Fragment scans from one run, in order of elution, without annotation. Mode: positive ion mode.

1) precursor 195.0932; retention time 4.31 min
(135.0405 999), (166.0544 812), (169.0100 440), (170.9893 339), (172.9802 880), (195.0908 440)

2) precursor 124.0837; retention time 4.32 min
(124.0372 415), (124.0863 999)

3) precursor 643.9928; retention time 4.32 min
(151.0085 999), (245.0331 500), (353.0350 902), (391.7832 319), (497.2692 611), (521.9775 444), (541.2225 611), (605.1082 458), (606.9850 361), (626.9656 527)

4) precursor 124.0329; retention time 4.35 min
(94.0268 333), (124.0363 999)

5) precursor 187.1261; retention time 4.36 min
(109.0683 208), (153.9608 256), (163.1089 720), (165.1223 264), (169.1590 238), (181.1234 999), (181.9416 89), (182.0249 238)

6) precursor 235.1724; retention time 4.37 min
(86.0967 999), (106.0290 553), (229.9913 196)

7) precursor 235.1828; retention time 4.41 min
(86.0965 191), (125.0321 82), (174.9902 104), (192.9474 82), (215.1037 34), (235.1810 999)

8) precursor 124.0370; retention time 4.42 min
(123.0894 354), (124.0104 39), (124.0382 370), (124.0899 999)

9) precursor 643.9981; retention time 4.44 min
(204.1120 215), (367.9079 92), (392.8137 78), (425.7839 98), (433.0194 203), (492.7049 89), (503.1000 203), (529.8713 110), (589.1007 54), (644.0071 999)

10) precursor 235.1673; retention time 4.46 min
(87.1002 800), (194.9795 421), (207.0647 400), (207.0969 284), (212.9966 358), (217.1182 884), (229.9924 999)

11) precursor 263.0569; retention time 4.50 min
(114.1208 25), (172.9928 61), (181.0082 58), (225.0361 68), (227.1664 15), (237.1053 69), (241.0220 89), (261.1209 68), (263.0561 999)

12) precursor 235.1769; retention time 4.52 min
(86.0980 792), (125.0291 563), (155.0753 999), (177.0911 460), (184.9363 494)

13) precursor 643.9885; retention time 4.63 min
(295.2321 453), (348.0000 437), (351.2155 812), (369.0262 718), (414.9943 655), (476.7768 484), (483.0193 515), (560.7322 546), (584.2368 999), (623.0432 765)

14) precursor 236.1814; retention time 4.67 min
(86.0980 999), (125.0236 342), (151.9156 315), (165.1223 631), (194.9397 412), (195.1368 640), (229.9923 298), (236.1843 745)

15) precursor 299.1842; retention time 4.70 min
(137.1293 120), (139.0693 29), (172.9480 86), (181.0859 61), (182.0801 73), (218.9157 27), (242.0703 70), (257.2456 155), (299.1813 999)

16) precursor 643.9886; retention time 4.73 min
(81.0693 999), (164.9283 459), (173.0323 942), (218.9648 471), (228.0256 414), (251.0791 804), (352.9988 712), (361.0041 517), (623.9763 482), (625.3057 414)

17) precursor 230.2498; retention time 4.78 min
(225.9037 145), (230.2476 999)

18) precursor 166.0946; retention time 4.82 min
(120.9862 491), (124.0860 491), (125.0877 634), (144.9994 428), (162.0058 999), (163.0143 107)

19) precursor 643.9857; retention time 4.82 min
(232.8425 941), (255.2425 999), (309.0721 615), (355.0142 711), (368.0909 634), (424.9679 749), (524.1589 749), (538.9102 826), (579.9995 730), (596.7463 845)

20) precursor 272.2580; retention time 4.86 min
(86.0616 176), (97.0975 185), (99.0439 144), (193.0811 245), (212.1494 38), (254.2461 999), (255.2488 603), (257.2155 98)

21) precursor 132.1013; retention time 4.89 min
(86.0964 323), (132.1038 999)

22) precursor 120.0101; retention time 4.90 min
(102.0575 326), (120.0125 999)

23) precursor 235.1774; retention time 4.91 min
(124.0336 848), (195.1293 679), (217.0401 999), (224.9843 603)

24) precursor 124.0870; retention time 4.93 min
(123.0573 230), (123.0964 226), (124.0371 999), (124.0883 664)

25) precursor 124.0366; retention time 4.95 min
(124.0357 910), (124.0857 999)

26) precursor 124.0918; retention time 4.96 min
(114.9659 999)

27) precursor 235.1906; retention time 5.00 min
(86.0949 999), (99.9883 510), (145.0996 329), (193.9835 170), (219.1355 372), (229.9932 404)

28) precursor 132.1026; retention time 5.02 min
(86.0973 606), (132.0992 999)

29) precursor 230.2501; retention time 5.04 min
(107.0596 999), (144.0037 799), (207.0531 738), (213.1186 738)

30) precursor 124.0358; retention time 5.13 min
(84.9585 268), (124.0374 999)

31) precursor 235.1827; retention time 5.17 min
(163.0322 999), (191.0716 799), (212.9958 849)

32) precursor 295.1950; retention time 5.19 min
(175.1093 485), (179.1098 999), (180.1083 659), (221.1174 679), (225.1149 631), (234.9278 242), (235.0757 621), (235.1246 291), (253.1036 398), (293.0971 407)

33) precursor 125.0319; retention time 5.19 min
(84.9675 806), (97.0001 879), (102.9795 999), (125.0280 205)

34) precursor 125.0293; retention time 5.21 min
(84.0522 851), (84.9614 999)

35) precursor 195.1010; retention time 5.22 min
(134.0177 147), (167.0725 999), (168.0675 94), (170.0411 141), (190.9592 74), (195.1036 874)

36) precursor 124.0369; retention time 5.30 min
(123.0948 146), (124.0378 155), (124.0580 137), (124.0866 999)

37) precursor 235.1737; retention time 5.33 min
(86.0962 893), (117.9927 605), (157.0303 999), (212.9554 333)

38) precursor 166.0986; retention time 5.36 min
(102.9735 147), (106.0669 140), (120.0775 137), (124.0857 233), (125.0142 99), (125.0774 101), (143.9918 188), (151.0602 107), (162.0077 246), (166.0956 999)

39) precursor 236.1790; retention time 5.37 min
(86.0941 999), (123.1188 720), (179.0646 676), (196.9856 822), (206.9712 749), (212.9968 955), (229.9949 822)

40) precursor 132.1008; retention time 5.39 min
(86.0964 236), (132.1006 999)

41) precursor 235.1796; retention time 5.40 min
(86.0961 175), (125.0351 110), (191.1628 58), (206.9690 56), (210.9579 124), (230.9553 16), (235.1832 999)

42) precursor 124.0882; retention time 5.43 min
(97.0464 138), (124.0888 999)

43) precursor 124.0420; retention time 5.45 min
(123.0422 109), (123.0606 124), (124.0380 398), (124.0864 999), (124.1125 77)

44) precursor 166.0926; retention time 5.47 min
(95.0503 152), (120.0784 78), (124.0868 209), (125.9872 220), (151.9766 99), (162.0040 392), (166.0955 999)

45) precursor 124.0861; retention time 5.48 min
(102.9745 113), (124.0867 999)

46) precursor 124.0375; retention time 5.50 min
(105.0686 407), (106.0718 347), (113.9634 467), (120.9726 326), (124.0405 999)

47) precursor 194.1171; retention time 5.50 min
(135.0443 138), (167.0650 281), (168.0728 200), (177.0690 121), (194.1196 999)

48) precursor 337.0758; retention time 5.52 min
(215.8962 191), (234.9216 241), (245.1069 227), (249.1099 259), (257.9882 186), (264.0843 395), (289.8887 204), (298.0906 195), (335.2112 254), (337.0713 999)

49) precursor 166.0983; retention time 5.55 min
(102.9705 209), (108.0400 132), (123.0830 388), (124.0887 77), (125.1332 165), (125.9853 143), (143.9957 611), (162.0108 359), (163.0280 168), (166.0946 999)

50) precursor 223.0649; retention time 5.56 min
(191.0022 204), (200.9767 999), (207.0277 722)

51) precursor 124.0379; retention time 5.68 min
(123.0852 194), (124.0385 318), (124.0863 999)

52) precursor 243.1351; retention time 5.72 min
(178.9660 106), (179.0225 60), (194.2064 101), (226.1702 87), (243.1344 999)

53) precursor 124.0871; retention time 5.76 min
(123.0904 118), (124.0381 538), (124.0870 999), (124.3020 31), (124.4723 41), (124.5481 34)

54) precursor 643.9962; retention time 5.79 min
(85.0255 145), (87.0414 103), (227.2102 159), (237.9393 134), (337.2118 153), (481.0858 195), (499.0819 120), (520.3243 136), (623.0307 70), (644.0058 999)

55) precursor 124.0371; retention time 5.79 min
(122.9571 188), (123.0403 161), (123.0947 283), (124.0380 856), (124.0872 999)

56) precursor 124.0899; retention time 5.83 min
(123.0911 193), (124.0388 331), (124.0878 999), (124.3481 42)

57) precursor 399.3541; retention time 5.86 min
(153.1295 41), (175.1460 40), (296.2959 999), (297.2944 190), (316.0108 42), (331.9457 35), (372.9105 32), (399.3556 330)

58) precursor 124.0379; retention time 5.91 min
(83.0590 546), (116.9811 128), (124.0387 999)

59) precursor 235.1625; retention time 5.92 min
(86.0957 999), (99.9870 444), (179.1085 589), (192.9402 231)

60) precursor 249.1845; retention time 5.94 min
(108.0675 843), (109.0970 874), (115.0730 999), (137.1320 421), (190.1066 562), (209.0253 843)

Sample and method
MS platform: maXis
Run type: blank
Project: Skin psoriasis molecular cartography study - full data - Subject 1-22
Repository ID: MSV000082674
